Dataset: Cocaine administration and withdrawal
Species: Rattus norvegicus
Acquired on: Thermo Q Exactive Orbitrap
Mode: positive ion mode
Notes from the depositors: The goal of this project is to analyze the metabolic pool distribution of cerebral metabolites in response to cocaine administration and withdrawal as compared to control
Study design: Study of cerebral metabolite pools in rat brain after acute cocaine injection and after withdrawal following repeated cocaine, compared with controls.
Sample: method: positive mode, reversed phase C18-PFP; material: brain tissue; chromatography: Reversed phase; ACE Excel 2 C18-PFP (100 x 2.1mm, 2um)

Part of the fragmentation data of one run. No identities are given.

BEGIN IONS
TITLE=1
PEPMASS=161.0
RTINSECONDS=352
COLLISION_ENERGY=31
129.0 100
143.1 4
END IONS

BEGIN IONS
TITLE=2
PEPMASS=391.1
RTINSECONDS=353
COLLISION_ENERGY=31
149.1 100
166.9 13
260.4 17
265.1 5
278.9 27
307.4 5
313.1 4
323.0 6
327.6 7
345.0 10
347.4 11
358.4 10
359.1 14
361.0 10
363.2 8
372.0 8
373.3 35
376.4 7
END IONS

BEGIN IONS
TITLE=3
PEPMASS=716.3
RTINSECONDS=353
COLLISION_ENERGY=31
575.4 100
END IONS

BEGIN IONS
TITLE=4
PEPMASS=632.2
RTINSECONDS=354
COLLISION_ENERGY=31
264.3 43
327.3 28
347.3 10
348.4 13
349.2 100
602.5 5
613.8 10
614.5 19
615.6 5
END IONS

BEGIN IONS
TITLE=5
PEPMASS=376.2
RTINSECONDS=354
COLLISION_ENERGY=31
359.1 100
END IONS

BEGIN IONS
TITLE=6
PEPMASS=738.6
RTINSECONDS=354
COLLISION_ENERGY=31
288.9 18
345.2 4
347.2 7
361.0 4
432.2 4
433.1 9
471.5 4
473.4 8
505.0 5
597.4 14
671.5 5
677.0 8
679.2 6
691.6 5
695.4 100
696.4 21
705.5 9
706.5 9
707.5 8
719.5 9
720.5 18
721.3 18
END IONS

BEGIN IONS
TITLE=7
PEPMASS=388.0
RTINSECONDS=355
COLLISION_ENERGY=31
172.1 13
269.4 7
287.2 7
295.2 10
296.3 18
310.9 10
313.4 10
317.1 7
318.7 9
324.3 9
325.0 15
326.1 7
327.2 27
328.2 9
329.2 8
339.2 7
341.2 17
342.3 33
344.4 8
345.1 26
351.2 9
352.9 12
355.2 39
356.1 35
357.1 40
358.1 13
359.0 83
360.0 19
361.0 13
366.2 7
369.2 33
370.5 35
371.2 100
372.4 21
373.0 16
376.7 14
END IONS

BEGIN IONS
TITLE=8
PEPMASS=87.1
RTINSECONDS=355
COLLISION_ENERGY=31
55.1 100
57.1 10
69.1 50
END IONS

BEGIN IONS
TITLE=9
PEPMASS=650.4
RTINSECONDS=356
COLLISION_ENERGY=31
263.2 11
293.4 8
309.2 17
325.3 9
326.9 12
339.3 8
357.1 10
367.4 8
379.2 8
381.2 23
383.7 9
385.5 21
389.3 11
394.4 19
469.2 9
489.3 16
498.7 14
531.5 8
550.1 11
560.8 8
561.7 8
588.9 24
591.4 26
603.1 12
603.9 15
607.6 9
615.4 15
617.4 100
618.4 14
621.2 14
629.0 9
630.8 32
631.7 77
632.7 40
633.8 15
645.0 9
END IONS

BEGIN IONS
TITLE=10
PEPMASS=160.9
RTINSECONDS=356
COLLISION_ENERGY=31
128.3 7
129.1 100
143.1 6
END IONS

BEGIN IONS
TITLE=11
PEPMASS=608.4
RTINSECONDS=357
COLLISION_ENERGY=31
559.5 8
590.5 23
591.3 100
END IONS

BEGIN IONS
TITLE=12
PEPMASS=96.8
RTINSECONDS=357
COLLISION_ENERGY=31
55.0 19
69.0 100
79.1 24
END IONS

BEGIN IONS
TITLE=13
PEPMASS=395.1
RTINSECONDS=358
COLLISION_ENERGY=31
153.1 100
264.2 5
264.8 20
END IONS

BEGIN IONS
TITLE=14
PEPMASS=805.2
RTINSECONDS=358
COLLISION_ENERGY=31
366.1 38
415.5 22
453.9 21
479.3 35
522.1 28
524.1 87
561.6 21
562.9 30
580.5 29
588.7 35
649.7 35
662.0 24
663.0 27
663.6 40
674.1 50
678.2 24
679.7 22
681.4 44
691.7 25
720.9 29
723.8 22
738.3 29
744.8 100
745.8 29
746.9 38
748.6 23
749.7 44
755.7 29
757.7 28
758.4 21
764.7 38
771.6 41
783.8 31
785.6 56
787.0 69
787.9 99
END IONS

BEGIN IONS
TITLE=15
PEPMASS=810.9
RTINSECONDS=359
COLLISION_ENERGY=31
416.3 42
417.3 100
612.1 56
END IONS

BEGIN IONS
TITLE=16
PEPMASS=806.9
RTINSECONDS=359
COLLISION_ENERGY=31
264.4 61
265.4 36
422.3 21
475.3 21
523.5 35
524.5 21
525.1 22
526.4 18
549.1 18
608.1 77
609.1 100
610.0 91
626.6 71
627.6 20
635.2 18
644.4 26
645.1 21
646.3 33
647.5 19
649.5 21
650.7 29
662.0 38
670.8 17
685.2 30
715.9 15
725.6 16
740.9 17
762.0 19
763.2 61
764.2 17
782.7 20
783.3 53
787.2 17
788.2 16
789.4 16
796.9 17
END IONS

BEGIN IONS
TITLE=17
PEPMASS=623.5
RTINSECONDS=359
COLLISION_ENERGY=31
314.2 6
370.3 18
426.2 100
587.2 5
END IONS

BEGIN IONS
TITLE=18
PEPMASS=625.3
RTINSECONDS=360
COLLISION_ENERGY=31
315.9 5
370.4 12
371.3 19
372.2 11
426.6 88
427.4 100
428.3 49
589.2 4
END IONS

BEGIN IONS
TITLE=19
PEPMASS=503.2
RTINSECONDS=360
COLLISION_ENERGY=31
153.1 6
217.0 5
221.1 6
239.0 16
260.9 100
262.0 6
278.9 13
390.9 75
392.1 6
459.2 10
END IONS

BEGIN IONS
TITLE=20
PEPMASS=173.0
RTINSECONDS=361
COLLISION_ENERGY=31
141.0 100
END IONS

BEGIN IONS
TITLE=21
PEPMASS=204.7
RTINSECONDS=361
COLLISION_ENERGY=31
160.0 4
161.0 100
170.0 6
172.1 4
173.0 4
177.0 5
179.1 21
186.2 11
187.1 15
END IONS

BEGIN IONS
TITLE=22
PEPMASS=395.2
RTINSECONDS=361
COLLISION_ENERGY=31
153.1 100
264.1 5
264.8 20
END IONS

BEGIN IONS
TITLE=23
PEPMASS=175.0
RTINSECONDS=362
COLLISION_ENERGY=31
143.0 100
END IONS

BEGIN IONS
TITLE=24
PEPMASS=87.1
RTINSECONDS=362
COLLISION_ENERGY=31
55.1 100
57.1 10
69.2 74
END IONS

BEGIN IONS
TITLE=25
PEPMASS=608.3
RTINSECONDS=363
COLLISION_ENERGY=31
558.4 4
559.4 8
561.2 4
573.5 26
574.8 8
575.5 5
576.3 4
589.5 20
590.3 75
591.3 100
END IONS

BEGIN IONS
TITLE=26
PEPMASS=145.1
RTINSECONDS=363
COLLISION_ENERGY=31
85.1 100
86.1 7
101.1 10
103.1 5
127.1 44
END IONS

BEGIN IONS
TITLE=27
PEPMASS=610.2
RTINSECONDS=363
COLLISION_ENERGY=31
560.4 5
573.6 20
574.5 55
590.7 6
591.3 59
592.2 100
END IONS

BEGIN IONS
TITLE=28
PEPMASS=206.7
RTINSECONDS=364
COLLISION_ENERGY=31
85.1 4
151.1 14
161.1 10
162.1 5
163.1 9
171.1 9
174.0 100
175.1 14
177.1 10
179.1 13
188.1 27
189.0 34
191.2 29
192.0 11
END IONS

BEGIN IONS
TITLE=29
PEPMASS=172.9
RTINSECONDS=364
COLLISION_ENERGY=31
140.9 100
END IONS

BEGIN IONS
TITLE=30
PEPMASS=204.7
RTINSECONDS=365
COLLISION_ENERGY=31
60.2 5
84.1 5
145.2 5
154.2 5
158.1 4
159.0 4
160.1 10
161.0 100
169.1 16
170.0 18
172.0 14
173.1 9
177.1 6
179.1 20
186.1 93
187.1 99
188.0 4
END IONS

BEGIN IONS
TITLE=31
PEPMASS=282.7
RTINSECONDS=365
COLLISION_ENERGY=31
152.1 4
153.1 100
171.3 6
177.1 6
181.2 7
219.0 5
223.1 9
225.0 5
235.6 6
236.2 5
237.1 12
239.0 10
240.2 4
246.7 12
247.4 11
249.9 27
251.1 44
252.0 5
253.1 6
253.9 4
255.0 5
263.3 5
264.2 27
265.1 74
266.0 9
267.0 10
267.8 5
269.0 6
END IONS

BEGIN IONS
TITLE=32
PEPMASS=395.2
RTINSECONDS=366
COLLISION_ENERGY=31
152.2 27
153.1 100
237.0 8
240.9 15
263.1 5
264.3 39
265.1 19
291.5 5
303.3 5
308.4 4
309.3 11
310.3 8
321.7 4
322.7 9
323.5 7
325.3 4
331.6 4
333.8 5
335.0 13
336.0 6
338.9 6
348.7 41
350.0 18
351.1 15
362.0 7
363.1 56
364.0 15
364.7 24
365.6 4
366.3 5
367.1 5
376.2 11
377.2 28
380.5 11
END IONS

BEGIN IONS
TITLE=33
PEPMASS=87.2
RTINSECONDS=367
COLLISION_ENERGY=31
55.1 100
57.1 8
69.1 70
END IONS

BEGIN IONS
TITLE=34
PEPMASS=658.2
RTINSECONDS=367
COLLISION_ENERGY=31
267.5 7
292.2 10
310.4 8
313.2 11
331.2 6
337.4 14
345.3 7
347.2 14
359.1 9
373.1 10
457.2 7
472.4 6
477.2 16
480.7 7
531.4 7
567.7 8
580.5 6
596.1 7
608.4 9
612.1 11
613.1 10
622.4 10
623.5 33
624.7 18
625.5 15
626.7 18
628.4 10
638.8 31
639.7 34
640.7 23
641.4 100
642.4 13
644.2 14
646.2 7
648.6 22
656.6 14
END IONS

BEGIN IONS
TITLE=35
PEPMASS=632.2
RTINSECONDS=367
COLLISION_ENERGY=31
264.3 37
282.3 5
343.2 6
345.2 42
346.5 14
347.2 100
348.3 14
364.2 5
598.7 5
599.6 6
600.5 4
601.2 5
602.5 7
612.8 6
613.5 11
614.4 16
END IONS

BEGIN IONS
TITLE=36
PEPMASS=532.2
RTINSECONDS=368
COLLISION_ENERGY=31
247.1 15
249.2 9
265.0 21
285.4 11
333.7 10
345.3 11
349.4 12
376.4 11
381.5 10
411.2 10
441.1 13
449.3 12
455.4 10
461.3 12
467.3 20
469.2 34
471.1 48
472.1 12
473.2 17
482.3 15
485.3 32
486.3 9
487.3 27
488.1 11
499.2 83
500.1 22
501.1 24
502.7 29
503.4 53
504.5 11
513.5 100
514.4 34
515.0 48
515.6 10
516.9 35
518.0 9
END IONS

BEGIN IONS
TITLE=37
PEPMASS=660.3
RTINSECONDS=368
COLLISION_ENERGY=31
337.3 12
338.3 11
623.9 5
624.6 37
642.4 100
END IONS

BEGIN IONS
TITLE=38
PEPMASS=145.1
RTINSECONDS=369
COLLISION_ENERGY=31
85.1 100
86.1 6
101.1 4
103.1 5
127.1 50
END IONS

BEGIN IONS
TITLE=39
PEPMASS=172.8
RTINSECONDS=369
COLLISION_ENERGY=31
141.0 100
END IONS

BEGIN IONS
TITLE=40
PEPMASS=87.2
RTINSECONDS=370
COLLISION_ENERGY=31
55.1 100
57.1 10
69.1 60
END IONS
